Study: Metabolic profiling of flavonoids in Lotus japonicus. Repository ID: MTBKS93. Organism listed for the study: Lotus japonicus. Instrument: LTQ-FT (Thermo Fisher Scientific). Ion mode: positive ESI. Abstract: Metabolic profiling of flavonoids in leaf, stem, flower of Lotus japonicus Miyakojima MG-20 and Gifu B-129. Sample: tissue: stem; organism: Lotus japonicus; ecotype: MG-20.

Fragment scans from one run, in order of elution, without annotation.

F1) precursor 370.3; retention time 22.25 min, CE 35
strong (>30%): 122.0
medium (5-30%): 123.0 249.0 250.1 322.8 324.0 324.8 325.0 328.9 352.8 354.9
weak (<5%): 270.9 273.0 281.5 283.0 323.0 328.6 329.7 350.8

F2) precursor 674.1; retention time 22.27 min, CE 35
strong (>30%): 233.1 297.0 298.9 299.1 439.9
medium (5-30%): 231.1 234.1 295.0 298.1 314.7 438.8 440.7 441.8
weak (<5%): 219.2 300.0 300.2 314.2 343.9 437.9 441.0 655.0

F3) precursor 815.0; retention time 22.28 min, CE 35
strong (>30%): 437.9 439.9
medium (5-30%): 241.8 242.0 343.9 345.9 438.9 440.9 441.9 455.6 457.6 531.8 532.0 533.9 619.0
weak (<5%): 243.9 455.0 455.2 457.3 535.8 617.0 804.3

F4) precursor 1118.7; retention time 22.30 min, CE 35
strong (>30%): 740.0 1098.5 1101.1 1101.4
medium (5-30%): 397.7 445.2 625.9 665.0 686.8 735.4 841.2 958.4 985.7 1003.9 1004.7 1026.5 1051.4 1080.8 1082.7 1083.6 1099.6 1104.4

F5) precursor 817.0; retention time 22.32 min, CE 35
strong (>30%): 437.9 439.8 441.8
medium (5-30%): 242.0 343.9 345.9 347.9 438.9 440.9 457.5 531.9 533.8 535.8
weak (<5%): 243.9 442.9 443.7 443.9 459.4 531.7 534.8 619.1 621.0

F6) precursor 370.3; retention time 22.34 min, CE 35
strong (>30%): 121.9
medium (5-30%): 122.9 248.9 323.9
weak (<5%): 249.9 322.9 324.9

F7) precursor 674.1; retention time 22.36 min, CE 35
strong (>30%): 233.1 297.0 299.0 439.8
medium (5-30%): 234.1 294.9 298.0 300.0 316.7 437.9 440.9 441.8 627.0
weak (<5%): 219.1 314.7 457.8 651.1

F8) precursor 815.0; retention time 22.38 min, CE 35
strong (>30%): 437.9 439.9
medium (5-30%): 242.0 343.9 344.8 345.0 345.8 348.1 438.9 441.0 441.9 455.6 457.0 457.6 531.8 532.0 533.9 617.0 619.0
weak (<5%): 241.8 243.9 402.0

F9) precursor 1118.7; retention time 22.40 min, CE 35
strong (>30%): 1101.2 1101.5
medium (5-30%): 497.8 646.1 679.8 782.5 796.0 841.9 850.1 854.6 940.0 944.4 955.3 964.5 972.6 1013.6 1042.7 1061.2 1070.1 1089.2 1099.1 1100.6

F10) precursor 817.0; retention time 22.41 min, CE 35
strong (>30%): 437.9 439.9 441.9
medium (5-30%): 241.9 244.0 343.8 345.8 347.9 438.8 440.9 443.0 457.3 457.7 531.9 533.8 535.9 536.1 618.9 619.1
weak (<5%): 535.6 621.0 786.3

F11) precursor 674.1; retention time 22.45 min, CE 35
strong (>30%): 233.1 297.0 299.0
medium (5-30%): 233.9 234.1 294.9 295.1 298.0 300.1 439.8 441.9 626.5 627.8
weak (<5%): 218.9 314.6 438.9 440.7 441.0 558.1 561.0 621.4 627.5

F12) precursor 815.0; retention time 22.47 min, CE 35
strong (>30%): 437.8 439.9
medium (5-30%): 241.9 343.9 345.9 347.9 438.9 440.9 441.8 455.4 455.7 457.5 531.7 531.9 533.7 534.0 617.0 737.6
weak (<5%): 457.9 535.9 618.9 738.7

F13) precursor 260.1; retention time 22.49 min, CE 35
strong (>30%): 97.9 242.0
medium (5-30%): 98.9 140.0 242.9
weak (<5%): 217.8 218.9 219.9 237.8

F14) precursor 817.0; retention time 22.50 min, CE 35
strong (>30%): 437.9 439.9 441.8
medium (5-30%): 242.0 343.7 344.0 345.9 347.8 438.9 440.8 443.8 457.3 457.5 531.8 533.9 534.8 535.9
weak (<5%): 244.0 532.0 617.1 621.0 736.8

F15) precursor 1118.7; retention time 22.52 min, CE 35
strong (>30%): 1080.8 1098.6 1099.2 1099.6 1100.4 1101.3 1101.7
medium (5-30%): 739.8 811.2 872.0 922.6 960.4 1001.0 1043.5 1056.4 1057.7 1067.7 1072.9 1081.4 1083.4 1085.4 1088.9

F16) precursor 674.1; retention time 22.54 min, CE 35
strong (>30%): 233.1 297.0 299.0 439.7 439.9
medium (5-30%): 219.2 233.9 234.1 295.0 298.0 300.1 437.9 438.9 440.8 441.9 459.5 562.1 575.8
weak (<5%): 231.1 316.7 553.4 561.9

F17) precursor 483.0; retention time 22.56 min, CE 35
strong (>30%): 440.8 441.9
medium (5-30%): 297.1 442.9 459.3 459.5
weak (<5%): 439.9 458.5 458.8

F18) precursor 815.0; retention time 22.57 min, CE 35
strong (>30%): 437.9 439.9
medium (5-30%): 241.9 286.9 343.9 345.9 438.9 440.8 441.9 457.1 457.4 457.6 531.9 533.8 619.1 768.6
weak (<5%): 441.0 455.2 455.8 532.9 616.9 738.8

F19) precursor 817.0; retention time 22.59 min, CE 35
strong (>30%): 438.0 439.9 441.8
medium (5-30%): 241.9 343.9 345.9 347.8 438.9 440.9 443.9 457.5 533.9 535.8 619.0
weak (<5%): 346.8 442.8 455.6 531.9 534.8 679.6 679.8 720.9

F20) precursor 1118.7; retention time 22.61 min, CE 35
strong (>30%): 1101.4
medium (5-30%): 647.1 665.0 781.6 786.3 794.3 816.8 842.8 913.3 941.5 974.1 987.6 1071.3 1071.6 1083.3 1086.7 1097.5 1098.7 1098.9 1099.2 1099.5 1100.9

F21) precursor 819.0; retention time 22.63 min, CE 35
strong (>30%): 439.9 441.9
medium (5-30%): 241.7 242.0 244.0 343.9 345.9 347.8 437.8 438.9 440.9 442.9 443.8 457.2 457.5 459.5 533.8 534.0 535.9 619.0
weak (<5%): 457.8 621.0

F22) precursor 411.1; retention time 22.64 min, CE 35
strong (>30%): 281.0
medium (5-30%): 231.4 280.0 281.4 369.9
weak (<5%): 245.0 267.5 299.8 394.0

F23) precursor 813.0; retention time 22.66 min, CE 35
strong (>30%): 437.9 439.9 737.3
medium (5-30%): 241.9 242.1 343.9 345.9 438.9 439.2 455.4 531.9 533.8 680.0 680.8 723.3 736.8 788.8 789.3 794.2 802.7 802.9 803.3

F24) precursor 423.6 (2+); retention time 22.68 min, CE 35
strong (>30%): 373.9 387.4 584.9 611.7
medium (5-30%): 144.9 162.9 234.7 262.0 485.9 539.7 585.8 612.8
weak (<5%): 127.0 337.8 351.4 373.0 373.3 405.2 485.5 539.3 582.9

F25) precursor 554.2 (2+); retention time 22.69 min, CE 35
strong (>30%): 423.4 584.9 611.8
medium (5-30%): 234.8 373.9 374.4 387.4 387.8 388.0 422.6 424.4 424.8 485.7 485.9 585.7 586.0 612.7
weak (<5%): 422.0 422.3 426.3 575.4 690.7

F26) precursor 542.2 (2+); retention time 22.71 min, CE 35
strong (>30%): 411.5 412.0
medium (5-30%): 281.0
weak (<5%): 412.5

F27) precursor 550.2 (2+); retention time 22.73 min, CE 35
strong (>30%): 419.4 419.9
medium (5-30%): 370.0 418.5 576.9
weak (<5%): 370.4 577.9

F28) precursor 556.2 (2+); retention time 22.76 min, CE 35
strong (>30%): 424.4 424.9 425.3 586.9 613.7
medium (5-30%): 234.8 374.7 375.0 375.9 388.4 389.2 423.6 426.0 426.3 584.9 587.8 588.8 612.8 613.1 614.5 614.9 615.7

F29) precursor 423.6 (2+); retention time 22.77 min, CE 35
strong (>30%): 162.8 262.0 373.8 387.4 584.9 611.7
medium (5-30%): 144.9 234.8 337.8 338.0 374.4 485.8 486.0 512.8 539.4 539.7 585.8 586.1 610.7 612.7
weak (<5%): 126.8 127.0

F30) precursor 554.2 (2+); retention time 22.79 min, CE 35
strong (>30%): 423.5 584.9 611.8
medium (5-30%): 234.7 235.0 373.9 387.4 422.1 424.9 425.1 485.7 485.9 526.2 585.9 612.4 612.8
weak (<5%): 374.3 387.9 422.6 425.6 539.5 611.0
